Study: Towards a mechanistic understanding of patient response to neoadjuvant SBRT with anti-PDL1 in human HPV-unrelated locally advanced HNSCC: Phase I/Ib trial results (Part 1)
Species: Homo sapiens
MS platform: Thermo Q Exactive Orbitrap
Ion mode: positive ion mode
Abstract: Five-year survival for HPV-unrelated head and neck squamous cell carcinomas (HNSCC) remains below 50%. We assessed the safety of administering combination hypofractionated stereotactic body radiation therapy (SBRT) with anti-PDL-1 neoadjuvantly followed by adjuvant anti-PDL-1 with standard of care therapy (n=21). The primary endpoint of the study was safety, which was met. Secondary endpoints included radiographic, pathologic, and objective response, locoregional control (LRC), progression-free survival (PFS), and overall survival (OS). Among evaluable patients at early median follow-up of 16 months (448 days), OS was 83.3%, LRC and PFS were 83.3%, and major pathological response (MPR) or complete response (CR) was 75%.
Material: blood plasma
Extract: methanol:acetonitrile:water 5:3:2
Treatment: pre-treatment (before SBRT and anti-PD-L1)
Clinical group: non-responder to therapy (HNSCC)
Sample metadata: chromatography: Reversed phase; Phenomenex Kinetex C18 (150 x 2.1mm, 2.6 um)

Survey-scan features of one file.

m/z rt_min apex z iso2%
328.102 1.14 1.0e5 - -
131.974 1.14 8.8e4 - -
126.972 1.14 6.9e4 - -
350.084 1.14 5.9e4 - -
174.128 1.14 2.8e4 - -
169.097 1.14 2.8e4 - -
346.133 1.14 2.4e4 - -
227.022 1.14 2.3e4 - -
70.030 1.15 4.0e4 - -
133.097 1.15 2.6e4 - -
129.091 1.15 2.5e4 - -
109.029 1.15 2.4e4 - -
71.050 1.15 2.1e4 - -
89.507 1.16 4.2e4 - -
103.087 1.16 3.2e4 - -
129.074 1.16 2.4e4 - -
91.055 1.16 3.3e4 - -
82.015 1.16 2.4e4 - -
192.065 1.18 4.6e4 - -
185.983 1.18 4.2e4 - -
201.148 1.18 2.9e4 - -
150.077 1.18 2.5e4 - -
100.511 1.18 2.2e4 - -
197.117 1.18 2.2e4 - -
209.092 1.19 1.2e5 - -
141.959 1.19 1.2e5 - -
70.013 1.19 1.1e5 - -
150.014 1.19 6.8e4 - -
84.960 1.19 6.0e4 - -
250.038 1.19 3.6e4 - -
337.075 1.19 3.4e4 - -
156.984 1.19 3.0e4 - -
163.112 1.19 2.4e4 - -
150.055 1.19 2.2e4 - -
331.284 1.20 2.8e4 - -
122.020 1.20 6.0e4 - -
120.024 1.21 2.5e5 - -
130.008 1.21 2.3e5 - -
100.025 1.21 7.0e4 - -
185.023 1.21 4.5e4 - -
141.051 1.21 4.4e4 - -
217.105 1.21 3.1e4 - -
112.062 1.21 2.6e4 - -
263.149 1.21 2.6e4 - -
221.092 1.21 2.5e4 - -
118.033 1.21 2.2e4 - -
199.988 1.22 1.7e5 - -
101.035 1.22 3.2e4 - -
190.086 1.22 3.0e4 - -
193.122 1.22 2.4e4 - -
190.107 1.22 2.1e4 - -
75.056 1.22 2.0e5 - -
87.092 1.22 7.6e4 - -
184.986 1.22 7.4e4 - -
90.977 1.22 2.4e4 - -
129.102 1.22 2.4e4 - -
215.164 1.22 2.2e4 - -
196.097 1.22 2.2e4 - -
85.077 1.23 2.4e5 - -
98.072 1.23 7.2e4 - -
83.537 1.23 3.8e4 - -
227.983 1.23 3.5e4 - -
595.135 1.23 2.9e4 - -
153.055 1.23 2.6e4 - -
76.077 1.23 2.5e4 - -
113.964 1.24 2.3e5 - -
148.018 1.24 2.3e5 - -
200.972 1.24 1.4e5 - -
149.060 1.24 1.4e5 - -
176.972 1.24 1.0e5 - -
324.217 1.24 8.7e4 - -
146.063 1.24 8.7e4 - -
135.003 1.24 7.9e4 - -
91.028 1.24 6.4e4 - -
152.036 1.24 3.9e4 - -
130.159 1.24 3.0e4 - -
80.025 1.24 2.9e4 - -
188.128 1.24 2.9e4 - -
200.128 1.24 2.5e4 - -
180.087 1.24 2.4e4 - -
154.123 1.24 2.4e4 - -
301.141 1.24 3.5e4 - -
199.133 1.24 3.3e4 - -
357.066 1.24 3.1e4 - -
253.216 1.24 2.8e4 - -
210.050 1.24 2.7e4 - -
168.102 1.24 2.5e4 - -
164.071 1.25 2.5e4 - -
128.019 1.26 1.3e5 - -
110.009 1.26 4.2e4 - -
115.070 1.26 2.9e4 - -
100.510 1.26 2.8e4 - -
88.113 1.26 2.5e4 - -
125.024 1.26 2.3e4 - -
179.107 1.26 2.2e4 - -
185.081 1.26 2.1e4 - -
97.065 1.26 1.9e4 - -
129.055 1.27 1.2e5 - -
71.050 1.28 2.5e4 - -
81.034 1.28 2.0e4 - -
